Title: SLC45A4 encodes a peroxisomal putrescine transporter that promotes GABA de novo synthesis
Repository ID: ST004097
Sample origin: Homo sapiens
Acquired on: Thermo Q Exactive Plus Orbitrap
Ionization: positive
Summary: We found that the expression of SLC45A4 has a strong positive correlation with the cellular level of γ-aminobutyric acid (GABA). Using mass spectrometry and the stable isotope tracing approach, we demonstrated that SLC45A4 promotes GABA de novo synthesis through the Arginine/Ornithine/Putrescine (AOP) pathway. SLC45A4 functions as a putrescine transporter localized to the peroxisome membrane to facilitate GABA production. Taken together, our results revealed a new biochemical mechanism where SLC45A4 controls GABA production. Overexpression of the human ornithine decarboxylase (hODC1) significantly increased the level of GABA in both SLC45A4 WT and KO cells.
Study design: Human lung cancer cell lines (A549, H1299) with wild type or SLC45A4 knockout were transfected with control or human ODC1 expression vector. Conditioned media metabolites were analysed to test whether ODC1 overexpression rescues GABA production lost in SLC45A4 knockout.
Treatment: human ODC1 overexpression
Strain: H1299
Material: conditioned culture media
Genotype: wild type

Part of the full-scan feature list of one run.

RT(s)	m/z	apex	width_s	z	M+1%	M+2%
6	167.154	1.1e5	11	-	-	-
6	141.139	9.0e4	11	-	-	-
8	128.118	1.5e5	12	-	-	-
9	144.138	8.7e4	18	-	-	-
9	145.170	7.0e4	13	-	-	-
10	143.154	6.0e4	10	-	-	-
12	205.048	6.7e4	28	-	-	-
13	140.126	5.0e4	15	-	-	-
13	195.161	9.2e4	20	-	-	-
29	243.002	4.4e4	62	-	-	-
29	201.976	7.1e4	74	-	-	-
33	134.118	1.3e5	47	-	-	-
36	184.003	6.0e4	76	-	-	-
40	153.103	4.4e4	51	-	-	-
42	496.305	4.6e4	6	-	-	-
44	614.939	2.2e5	4	1	23	-
44	597.913	2.2e5	5	1	19	-
44	535.884	1.3e5	4	-	-	-
44	214.988	1.2e5	5	-	-	-
44	576.911	1.0e5	5	-	-	-
44	595.935	7.1e4	5	-	-	-
44	588.959	6.9e4	5	-	-	-
44	619.882	5.4e4	5	-	-	-
44	256.014	5.2e4	7	-	-	-
52	195.149	4.6e4	59	-	-	-
56	225.029	6.7e4	75	-	-	-
57	342.239	4.8e4	53	-	-	-
58	293.196	4.5e4	64	-	-	-
58	574.912	4.5e4	3	-	-	-
59	239.089	5.7e4	59	-	-	-
62	536.886	5.0e4	15	-	-	-
64	250.058	4.6e4	57	-	-	-
65	172.058	5.8e4	53	-	-	-
66	194.147	4.7e4	65	-	-	-
66	264.144	4.5e4	57	-	-	-
67	801.553	4.6e4	4	-	-	-
68	698.500	4.6e4	4	-	-	-
68	395.055	4.5e4	5	-	-	-
69	508.320	7.8e4	6	-	-	-
69	491.293	6.1e4	5	-	-	-
